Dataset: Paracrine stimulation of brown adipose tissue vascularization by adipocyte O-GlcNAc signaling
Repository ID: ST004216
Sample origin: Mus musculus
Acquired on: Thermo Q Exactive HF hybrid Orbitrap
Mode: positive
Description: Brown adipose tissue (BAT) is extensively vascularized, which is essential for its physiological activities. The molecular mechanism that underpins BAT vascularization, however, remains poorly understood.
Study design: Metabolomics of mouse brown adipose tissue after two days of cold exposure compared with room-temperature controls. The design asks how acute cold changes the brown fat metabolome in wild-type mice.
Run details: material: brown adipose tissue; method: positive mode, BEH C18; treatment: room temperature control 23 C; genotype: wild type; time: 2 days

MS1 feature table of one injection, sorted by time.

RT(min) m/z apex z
9.51 339.2893 3.5e5 -
9.51 277.6310 3.3e5 -
9.52 198.1855 1.9e6 -
9.52 337.2735 1.3e6 -
9.52 394.3526 8.5e5 -
9.52 482.4057 8.2e5 1
9.52 438.3789 8.1e5 -
9.52 410.2650 7.7e5 -
9.52 443.3346 7.2e5 -
9.52 546.9041 7.0e5 2
9.52 281.2573 6.5e5 -
9.52 642.3611 6.4e5 -
9.52 238.2166 5.7e5 -
9.52 570.4578 5.2e5 -
9.52 165.1639 5.0e5 -
9.52 554.8897 4.3e5 2
9.52 494.7924 4.3e5 -
9.52 487.3609 3.9e5 -
9.52 278.9729 3.6e5 -
9.52 193.1589 3.6e5 -
9.52 280.5841 2.8e5 -
9.53 245.2264 4.4e6 1
9.53 476.2751 2.4e6 1
9.53 170.1541 1.3e6 -
9.53 386.2515 1.1e6 -
9.53 95.0856 9.7e5 -
9.53 246.6235 9.6e5 -
9.53 270.2790 9.1e5 -
9.53 403.2842 8.9e5 -
9.53 70.3154 8.0e5 -
9.53 420.3106 6.9e5 -
9.53 255.6289 6.3e5 -
9.53 297.2789 6.1e5 -
9.53 275.1227 5.1e5 -
9.53 105.0700 4.2e5 -
9.53 179.1796 4.1e5 -
9.53 436.2821 3.9e5 -
9.53 135.1169 3.8e5 -
9.53 377.3261 3.6e5 -
9.53 114.0915 3.6e5 -
9.53 161.1326 3.5e5 -
9.53 614.4833 3.2e5 -
9.53 130.9631 2.9e5 -
9.53 181.1588 2.8e5 -
9.54 325.3211 4.2e6 1
9.54 70.0649 4.1e6 -
9.54 364.2157 4.1e6 1
9.54 134.1177 3.7e6 -
9.54 380.1881 3.1e6 1
9.54 70.0652 3.0e6 -
9.54 299.2367 2.9e6 2
9.54 318.2192 2.6e6 1
9.54 581.5019 1.6e6 1
9.54 184.1698 1.5e6 -
9.54 75.5600 1.4e6 -
9.54 348.2382 1.3e6 -
9.54 425.2661 1.2e6 -
9.54 156.1385 1.2e6 -
9.54 379.1911 1.1e6 1
9.54 224.2010 1.0e6 -
9.54 97.9689 9.9e5 -
9.54 210.1854 9.7e5 -
9.54 159.9693 9.6e5 -
9.54 75.5607 9.6e5 -
9.54 196.1698 7.9e5 -
9.54 438.8654 6.4e5 -
9.54 70.3161 5.6e5 -
9.54 182.1542 5.3e5 -
9.54 212.2011 5.1e5 -
9.54 297.2900 4.0e5 -
9.54 311.3056 3.6e5 -
9.54 279.9443 3.6e5 -
9.54 81.0699 3.4e5 -
9.54 104.9635 3.2e5 -
9.54 147.1170 3.0e5 -
9.54 336.1829 2.8e5 -
9.55 281.2617 1.9e6 -
9.55 286.2712 1.9e6 1
9.55 290.2452 1.6e6 -
9.55 90.0915 1.5e6 -
9.55 168.6143 1.4e6 -
9.55 173.9850 1.1e6 -
9.55 164.9846 1.0e6 -
9.55 142.1228 9.1e5 -
9.55 172.0945 8.2e5 -
9.55 399.3080 8.0e5 -
9.55 159.6090 7.4e5 -
9.55 197.6353 7.3e5 -
9.55 526.4322 7.1e5 1
9.55 166.9851 6.4e5 -
9.55 311.2554 6.0e5 -
9.55 91.0543 5.7e5 -
9.55 303.2434 5.7e5 -
9.55 128.1071 5.0e5 -
9.55 149.1326 4.2e5 -
9.55 175.1483 4.1e5 -
9.55 120.9796 3.8e5 -
9.55 121.1013 3.6e5 -
9.55 370.2329 3.5e5 -
9.55 86.9529 3.4e5 -
9.55 135.0323 3.2e5 -
9.55 103.0060 3.0e5 -
9.55 163.1483 3.0e5 -
9.55 312.2896 3.0e5 -
9.55 93.0700 2.9e5 -
9.56 104.1071 1.6e6 -
9.56 118.9791 7.3e5 -
9.56 76.0758 6.6e5 -
9.56 350.3264 5.6e5 -
9.57 541.3298 3.4e6 2
9.57 288.1423 3.2e6 -
9.57 289.6599 1.9e6 -
9.57 549.3161 1.9e6 2
9.57 289.6408 1.7e6 -
9.57 272.6660 1.4e6 -
9.57 533.3409 1.4e6 -
9.57 281.6711 9.5e5 -
9.57 548.8180 7.6e5 -
9.57 290.6388 7.5e5 -
9.57 287.6432 4.0e5 -
9.58 357.1511 2.6e6 1
9.58 341.1786 2.5e6 1
9.58 431.7671 2.1e6 2
9.58 1043.7052 1.4e6 1
9.58 130.5871 1.0e6 -
9.58 285.2211 9.2e5 -
9.58 356.1540 7.6e5 -
9.58 130.5887 7.3e5 -
9.58 439.2552 6.6e5 -
9.58 327.2317 4.2e5 -
9.58 361.1468 3.9e5 -
9.58 341.1873 3.7e5 -
9.58 184.0735 3.2e5 -
9.58 189.1640 3.0e5 -
9.58 130.8380 2.8e5 -
9.59 259.6313 1.9e6 -
9.59 267.6174 1.5e6 2
9.59 520.3063 1.5e6 -
9.59 299.2580 1.1e6 -
9.59 457.7936 9.8e5 -
9.59 528.2926 7.9e5 -
9.59 267.1190 5.7e5 -
9.59 316.2845 4.4e5 -
9.60 337.2736 4.5e6 1
9.60 419.7671 1.9e6 2
9.60 560.3117 8.4e5 1
9.60 499.2826 7.8e5 -
9.60 436.7698 7.3e5 -
9.60 390.7547 6.5e5 -
9.60 959.6099 5.7e5 -
9.60 120.0755 5.4e5 -
9.60 120.0768 4.3e5 -
9.60 548.3723 3.6e5 -
9.60 136.0826 3.0e5 -
9.60 398.7435 2.7e6 2
9.60 321.2416 2.6e6 1
9.60 375.2505 1.2e6 -
9.60 393.2401 9.4e5 -
9.60 572.3713 6.2e5 -
9.60 335.1891 3.9e5 -
9.60 94.3151 3.4e5 -
9.60 223.1694 3.2e5 -
9.60 528.3644 3.1e5 -
9.60 361.2923 2.8e5 -
9.61 301.2013 4.3e6 1
9.61 337.1468 2.5e6 1
9.61 595.4039 2.2e6 1
9.61 518.3224 1.9e6 -
9.61 532.3383 1.5e6 -
9.61 290.2453 1.4e6 1
9.61 140.0683 1.2e6 -
9.61 510.3559 1.1e6 -
9.61 530.3245 1.1e6 -
9.61 331.1557 7.2e5 -
9.61 542.3226 5.1e5 -
9.61 611.3748 4.6e5 -
9.61 540.5359 4.4e5 -
9.61 284.2947 4.0e5 -
9.61 579.4260 3.6e5 -
9.61 123.1169 3.1e5 -
9.61 363.1840 2.8e5 -
9.62 332.1541 3.6e6 1
9.62 271.2743 1.5e6 1
9.62 322.2714 1.5e6 -
9.62 317.1868 1.3e6 1
9.62 261.2212 1.2e6 -
9.62 300.2896 1.2e6 -
9.62 256.0403 9.4e5 -
9.62 337.2347 6.9e5 -
9.62 360.3235 6.8e5 -
9.62 194.1154 6.8e5 -
9.62 601.4208 4.7e5 -
9.62 364.1694 4.2e5 -
9.62 203.0317 3.2e5 -
9.62 311.2573 2.9e5 -
9.62 209.1538 2.8e5 -
9.63 267.1631 1.8e6 -
9.63 299.1893 1.6e6 -
9.63 315.1615 1.4e6 -
9.63 324.1618 1.1e6 -
